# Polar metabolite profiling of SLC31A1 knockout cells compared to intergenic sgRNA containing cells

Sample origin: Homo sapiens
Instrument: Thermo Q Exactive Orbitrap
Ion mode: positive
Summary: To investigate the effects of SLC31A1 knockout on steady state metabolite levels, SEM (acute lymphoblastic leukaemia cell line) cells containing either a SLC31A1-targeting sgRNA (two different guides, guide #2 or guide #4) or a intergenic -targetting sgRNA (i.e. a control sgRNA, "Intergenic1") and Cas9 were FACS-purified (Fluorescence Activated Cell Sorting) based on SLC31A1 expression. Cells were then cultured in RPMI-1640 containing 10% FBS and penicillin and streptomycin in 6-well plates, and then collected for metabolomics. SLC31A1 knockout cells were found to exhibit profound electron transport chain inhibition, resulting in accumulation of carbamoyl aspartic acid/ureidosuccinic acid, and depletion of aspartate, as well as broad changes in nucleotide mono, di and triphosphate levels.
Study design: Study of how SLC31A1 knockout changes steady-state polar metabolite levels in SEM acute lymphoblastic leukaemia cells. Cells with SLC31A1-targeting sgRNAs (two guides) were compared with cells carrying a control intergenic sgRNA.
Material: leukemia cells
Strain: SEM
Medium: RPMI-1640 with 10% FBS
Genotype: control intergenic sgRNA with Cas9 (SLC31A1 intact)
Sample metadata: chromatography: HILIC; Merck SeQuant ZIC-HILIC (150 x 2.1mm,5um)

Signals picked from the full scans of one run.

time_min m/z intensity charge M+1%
1.07 137.082 1.1e6 - -
1.07 126.066 7.7e5 - -
1.07 136.087 6.8e5 - -
1.07 154.097 6.7e5 - -
1.07 138.066 6.3e5 - -
1.07 151.098 6.1e5 - -
1.07 179.093 5.7e5 - -
1.07 156.077 5.6e5 - -
1.07 155.093 5.5e5 - -
1.07 152.082 4.8e5 - -
1.07 167.093 4.7e5 - -
1.07 170.092 4.4e5 - -
1.07 165.077 4.3e5 - -
1.07 149.082 4.1e5 - -
1.07 128.082 4.0e5 - -
1.07 163.098 3.9e5 - -
1.07 110.071 3.8e5 - -
1.07 141.077 3.7e5 - -
1.07 193.108 3.6e5 - -
1.07 195.088 3.6e5 - -
1.07 123.066 3.4e5 - -
1.07 169.108 3.3e5 - -
1.07 197.103 3.3e5 - -
1.07 124.050 3.3e5 - -
1.07 153.077 3.3e5 - -
1.07 194.103 3.3e5 - -
1.07 181.108 3.2e5 - -
1.07 139.098 3.1e5 - -
1.07 208.119 2.9e5 - -
1.07 191.093 2.8e5 - -
1.07 209.103 2.7e5 - -
1.07 134.071 2.6e5 - -
1.07 142.061 2.6e5 - -
1.07 206.103 2.6e5 - -
1.07 164.082 2.5e5 - -
1.07 164.093 2.5e5 - -
1.07 168.113 2.4e5 - -
1.07 138.102 2.4e5 - -
1.07 141.066 2.4e5 - -
1.07 127.087 2.4e5 - -
1.07 131.081 2.4e5 - -
1.07 182.092 2.4e5 - -
1.07 117.066 2.4e5 - -
1.07 183.088 2.3e5 - -
1.07 175.098 2.3e5 - -
1.07 168.077 2.3e5 - -
1.07 220.119 2.2e5 - -
1.07 148.087 2.2e5 - -
1.07 126.102 2.1e5 - -
1.07 114.066 2.1e5 - -
1.07 142.097 2.0e5 - -
1.07 185.103 2.0e5 - -
1.07 178.109 1.9e5 - -
1.07 180.088 1.9e5 - -
1.07 161.082 1.8e5 - -
1.07 232.119 1.8e5 - -
1.07 184.108 1.8e5 - -
1.07 143.081 1.8e5 - -
1.07 113.071 1.8e5 - -
1.07 205.108 1.8e5 - -
1.07 176.093 1.8e5 - -
1.07 135.066 1.8e5 - -
1.07 224.114 1.7e5 - -
1.07 123.055 1.7e5 - -
1.07 171.088 1.7e5 - -
1.07 150.066 1.7e5 - -
1.07 139.061 1.7e5 - -
1.07 158.092 1.7e5 - -
1.07 129.066 1.7e5 - -
1.07 150.102 1.7e5 - -
1.07 169.072 1.6e5 - -
1.07 211.119 1.6e5 - -
1.07 218.103 1.6e5 - -
1.07 210.098 1.5e5 - -
1.07 202.108 1.5e5 - -
1.07 177.113 1.5e5 - -
1.07 144.077 1.5e5 - -
1.07 139.087 1.5e5 - -
1.07 236.114 1.5e5 - -
1.07 192.088 1.4e5 - -
1.07 217.119 1.4e5 - -
1.07 137.071 1.4e5 - -
1.07 181.072 1.4e5 - -
1.07 127.050 1.4e5 - -
1.07 177.077 1.4e5 - -
1.07 207.088 1.4e5 - -
1.07 223.119 1.3e5 - -
1.07 188.093 1.3e5 - -
1.07 178.097 1.3e5 - -
1.07 155.081 1.3e5 - -
1.07 120.056 1.3e5 - -
1.07 221.103 1.3e5 - -
1.07 154.061 1.3e5 - -
1.07 198.098 1.1e5 - -
1.07 199.119 1.1e5 - -
1.07 146.092 1.1e5 - -
1.07 198.087 1.0e5 - -
1.07 204.124 1.0e5 - -
1.07 194.092 1.0e5 - -
1.07 151.061 1.0e5 - -
1.12 146.980 1.5e5 - -
1.14 238.199 2.0e5 - -
1.24 103.086 5.1e5 - -
1.24 119.081 2.9e5 - -
1.24 126.102 2.2e5 - -
1.24 153.113 1.0e5 - -
1.24 111.092 1.0e5 - -
1.36 144.982 3.3e5 - -
1.48 212.084 1.6e5 - -
1.48 212.106 1.1e5 - -
1.50 930.605 3.9e5 1 49
1.50 339.289 3.1e5 - -
1.50 885.545 3.1e5 1 70
1.50 385.273 3.0e5 - -
1.50 179.126 1.6e5 - -
1.52 887.561 8.8e5 1 48
1.52 902.573 7.2e5 1 41
1.52 605.549 6.5e5 1 37
1.52 788.539 6.2e5 1 50
1.52 762.528 5.6e5 - -
1.52 814.559 5.4e5 1 49
1.52 87.734 4.8e5 - -
1.52 603.534 4.4e5 - -
1.52 812.541 4.0e5 1 68
1.52 629.548 3.8e5 1 64
1.52 211.180 3.1e5 - -
1.52 625.518 2.8e5 - -
1.52 928.589 2.6e5 - -
1.52 918.370 2.6e5 - -
1.52 884.542 2.5e5 - -
1.52 92.508 2.4e5 - -
1.52 640.585 2.4e5 - -
1.52 87.839 2.0e5 - -
1.52 865.575 1.9e5 - -
1.52 774.540 1.9e5 - -
1.52 100.509 1.5e5 - -
1.54 658.290 9.5e5 1 38
1.54 748.524 8.4e5 1 70
1.54 880.584 7.4e5 1 51
1.54 691.311 6.4e5 - -
1.54 538.519 5.3e5 - -
1.54 869.370 5.1e5 1 63
1.54 688.264 3.9e5 - -
1.54 520.509 3.5e5 - -
1.54 532.440 3.1e5 - -
1.54 539.523 3.1e5 - -
1.54 886.400 2.9e5 - -
1.54 686.569 2.6e5 - -
1.54 818.568 2.4e5 - -
1.54 578.522 2.0e5 - -
1.56 767.538 1.1e6 - -
1.56 700.570 1.0e6 - -
1.56 680.478 8.7e5 1 64
1.56 882.601 6.6e5 1 54
1.56 777.557 6.6e5 - -
1.56 758.219 5.2e5 1 55
1.56 646.255 4.8e5 - -
1.56 544.419 4.2e5 - -
1.56 826.628 3.1e5 - -
1.56 668.400 3.0e5 - -
1.56 395.366 3.0e5 - -
1.56 531.407 3.0e5 - -
1.56 530.403 2.9e5 - -
1.58 637.303 1.1e6 1 28
1.58 90.066 9.4e5 - -
1.58 757.554 9.1e5 - -
1.58 84.507 7.4e5 - -
1.58 684.201 7.4e5 - -
1.58 244.190 7.4e5 - -
1.58 805.554 4.5e5 - -
1.58 429.372 4.5e5 - -
1.58 742.571 4.4e5 - -
1.58 89.618 4.3e5 - -
1.58 92.508 3.9e5 - -
1.58 878.567 3.7e5 - -
1.58 638.570 2.7e5 - -
1.58 89.729 2.4e5 - -
1.58 693.328 2.3e5 - -
1.60 798.597 1.1e6 - -
1.60 860.612 1.1e6 1 55
1.60 796.581 9.7e5 1 63
1.60 854.566 9.2e5 1 58
1.60 858.597 8.7e5 1 58
1.60 89.842 8.7e5 - -
1.60 672.270 7.5e5 1 32
1.60 830.567 7.5e5 1 59
1.60 81.505 6.8e5 - -
1.60 685.201 6.0e5 - -
1.60 366.372 5.9e5 - -
1.60 722.509 5.9e5 1 45
1.60 678.504 5.5e5 1 44
1.60 92.732 5.0e5 - -
1.60 310.310 4.8e5 - -
1.60 822.597 4.7e5 1 57
1.60 87.175 4.5e5 - -
1.60 90.177 4.4e5 - -
1.60 86.951 4.0e5 - -
1.60 89.953 4.0e5 - -
1.60 411.361 3.8e5 - -
1.60 82.951 3.7e5 - -
